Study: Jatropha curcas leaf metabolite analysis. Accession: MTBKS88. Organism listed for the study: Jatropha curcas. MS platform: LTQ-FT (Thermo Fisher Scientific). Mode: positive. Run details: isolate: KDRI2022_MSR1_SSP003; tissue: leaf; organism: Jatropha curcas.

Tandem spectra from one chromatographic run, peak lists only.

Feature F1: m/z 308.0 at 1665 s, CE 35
175.1 8
180.2 4
202.0 29
208.1 8
209.1 10
223.0 2
238.0 3
244.1 93
245.0 11
266.0 57
280.0 100

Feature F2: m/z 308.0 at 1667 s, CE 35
175.0 9
180.1 4
202.1 28
208.1 9
209.1 9
216.0 2
223.1 2
238.1 3
244.1 93
245.0 13
266.0 56
280.0 100

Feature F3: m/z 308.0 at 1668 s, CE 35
175.0 8
180.1 3
202.0 28
208.1 7
209.1 10
222.9 2
237.9 2
244.0 86
245.1 11
266.0 53
280.1 100

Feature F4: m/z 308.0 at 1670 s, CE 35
175.0 9
180.2 3
202.0 29
208.1 8
209.1 10
216.1 2
223.1 2
238.0 3
244.1 89
245.1 13
265.9 57
280.0 100

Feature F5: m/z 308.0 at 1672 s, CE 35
175.0 9
180.1 3
202.0 26
208.1 7
209.2 11
216.1 2
223.0 2
237.9 3
244.1 95
245.1 12
266.0 53
280.0 100

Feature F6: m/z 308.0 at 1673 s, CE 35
175.0 9
180.1 3
202.0 28
208.1 8
209.1 9
216.1 2
223.1 2
238.0 3
244.0 91
245.1 13
266.0 56
280.0 100

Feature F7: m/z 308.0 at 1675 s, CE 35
175.0 9
180.1 4
202.0 30
208.1 8
209.1 9
216.0 2
223.0 2
238.0 3
244.1 91
245.1 13
266.0 54
280.0 100

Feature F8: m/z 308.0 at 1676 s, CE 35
175.0 9
180.1 3
202.0 29
208.1 9
209.1 10
223.1 3
238.0 3
244.1 92
245.1 13
265.9 55
280.0 100

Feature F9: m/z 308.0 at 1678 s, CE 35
175.1 9
180.1 3
202.0 29
208.1 8
209.1 9
216.0 3
238.0 3
244.1 91
245.0 13
266.0 54
280.0 100

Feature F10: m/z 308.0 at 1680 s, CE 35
175.0 10
180.2 3
202.0 26
208.1 7
209.1 9
216.2 2
223.0 2
237.9 3
244.1 86
245.2 12
266.0 50
280.0 100

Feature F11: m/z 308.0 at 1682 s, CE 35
175.0 8
180.2 3
202.0 28
208.1 7
209.2 9
216.1 3
238.0 3
244.1 88
245.1 12
265.9 53
280.0 100

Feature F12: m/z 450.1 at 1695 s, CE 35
329.1 6
330.1 21
353.2 3
354.2 22
384.0 52
396.1 15
414.1 22
432.1 100

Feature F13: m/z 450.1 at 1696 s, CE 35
329.2 6
330.2 20
353.3 4
354.2 21
384.1 49
396.1 15
414.1 21
432.1 100

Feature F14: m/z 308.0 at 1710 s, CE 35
175.1 9
180.1 3
202.1 29
208.0 6
209.1 9
216.1 3
222.9 2
238.0 3
244.0 88
245.1 12
266.0 56
280.0 100

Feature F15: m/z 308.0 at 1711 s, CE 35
174.9 9
180.1 4
202.0 28
208.1 7
209.1 10
216.0 2
238.1 3
244.1 88
245.1 13
265.9 54
280.0 100

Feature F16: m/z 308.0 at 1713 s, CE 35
175.0 8
180.2 4
202.0 27
208.1 8
209.2 9
238.1 3
244.1 84
245.1 11
265.9 55
280.0 100

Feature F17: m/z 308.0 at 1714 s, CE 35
175.0 9
180.1 4
202.0 25
208.1 7
209.1 9
216.1 2
223.0 2
238.0 4
244.1 85
245.1 12
266.0 52
280.1 100

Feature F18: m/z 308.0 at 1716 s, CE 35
175.0 9
180.1 3
202.0 27
208.1 7
209.2 9
216.0 2
223.0 2
238.0 3
244.1 87
245.1 13
265.9 52
280.0 100

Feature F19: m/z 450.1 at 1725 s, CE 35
312.1 3
329.1 3
330.2 12
354.2 6
383.3 2
384.2 19
396.2 6
414.1 28
432.1 100

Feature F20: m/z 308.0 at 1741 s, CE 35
175.0 8
180.2 4
202.1 28
208.1 8
209.1 9
216.1 3
223.1 3
238.0 3
244.1 87
245.2 12
265.9 52
280.0 100

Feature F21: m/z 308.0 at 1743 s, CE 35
175.0 10
180.2 3
202.0 28
208.1 7
209.1 9
216.0 2
238.0 3
244.1 91
245.1 13
266.0 56
280.0 100

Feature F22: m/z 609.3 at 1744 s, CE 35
174.1 3
195.1 13
224.2 2
236.2 9
365.2 14
368.2 10
397.2 100
434.2 3
436.3 12
448.3 98
577.2 25
591.2 3
592.2 3

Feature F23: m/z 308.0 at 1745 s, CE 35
175.0 9
180.0 3
202.0 27
208.1 8
209.1 10
223.0 3
238.0 3
244.0 92
245.1 12
265.9 54
280.0 100

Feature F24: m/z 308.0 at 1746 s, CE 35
175.0 8
180.2 3
202.0 28
208.0 8
209.1 10
216.1 2
223.0 2
237.9 2
244.1 91
245.0 12
265.9 52
280.0 100

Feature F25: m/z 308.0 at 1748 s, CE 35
175.0 9
180.1 4
202.0 29
208.1 8
209.1 8
216.1 3
222.9 2
238.1 3
244.1 94
245.1 15
266.0 57
280.0 100

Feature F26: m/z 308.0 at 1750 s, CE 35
175.0 8
180.1 3
202.0 26
208.1 9
209.2 9
216.0 2
223.0 2
238.0 3
244.1 85
245.1 12
265.9 48
280.0 100

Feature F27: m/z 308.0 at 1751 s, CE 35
175.0 8
180.1 4
202.0 28
208.1 7
209.1 10
216.0 3
238.0 2
244.1 88
245.1 13
266.0 54
280.0 100

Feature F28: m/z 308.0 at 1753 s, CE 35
175.0 9
180.1 3
202.0 30
208.1 8
209.2 9
216.0 2
223.0 2
238.0 3
244.1 89
245.0 14
266.0 54
280.0 100

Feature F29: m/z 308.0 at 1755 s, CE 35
175.0 9
180.0 5
202.1 29
208.1 7
209.1 10
216.1 3
223.0 2
238.0 3
244.1 92
245.1 13
266.0 55
280.0 100

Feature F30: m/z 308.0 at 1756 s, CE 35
175.1 8
180.1 4
202.0 27
208.1 8
209.2 9
223.1 2
238.0 3
244.1 92
245.1 11
265.9 55
280.0 100

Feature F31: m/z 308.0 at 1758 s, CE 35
175.0 9
180.1 3
202.1 27
208.1 7
209.1 10
216.0 2
223.1 2
238.0 3
244.1 91
245.1 12
265.9 54
280.0 100

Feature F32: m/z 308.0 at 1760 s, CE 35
175.0 10
180.1 3
202.0 28
208.1 8
209.2 9
216.1 2
238.0 4
244.1 85
245.1 13
266.0 52
280.0 100

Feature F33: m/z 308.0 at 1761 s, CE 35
175.1 8
180.0 3
202.1 30
208.2 9
209.1 9
223.0 2
238.1 3
244.0 89
245.0 11
265.9 57
280.0 100

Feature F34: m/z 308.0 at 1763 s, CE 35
175.0 9
180.1 3
202.0 31
208.1 8
209.1 10
216.1 3
223.0 3
238.1 2
244.1 91
245.1 12
266.0 56
280.0 100

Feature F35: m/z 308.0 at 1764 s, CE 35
175.1 8
180.1 3
202.0 30
208.1 7
209.2 8
216.2 2
223.0 2
238.0 2
244.0 84
245.1 14
266.0 53
280.0 100

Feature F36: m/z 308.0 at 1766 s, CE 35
175.0 8
180.0 4
202.0 29
208.1 7
209.2 10
223.0 2
238.0 3
244.0 86
245.1 12
265.9 51
280.0 100

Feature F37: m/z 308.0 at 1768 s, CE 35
175.0 9
180.2 4
202.0 28
208.1 7
209.1 9
216.0 2
223.0 3
238.1 3
244.1 87
245.1 11
266.0 52
280.0 100

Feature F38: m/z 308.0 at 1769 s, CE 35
175.0 8
180.1 4
202.0 29
208.1 8
209.2 9
216.0 2
238.0 3
244.1 93
245.1 13
265.9 53
280.0 100

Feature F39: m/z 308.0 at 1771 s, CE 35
175.0 8
180.1 4
202.0 28
208.1 6
209.1 9
238.0 3
244.1 86
245.0 13
265.9 50
280.0 100

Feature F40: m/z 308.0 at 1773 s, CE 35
175.1 9
180.1 3
202.0 29
208.1 7
209.1 9
216.1 2
223.1 3
238.0 4
244.0 88
245.1 12
266.0 51
280.0 100
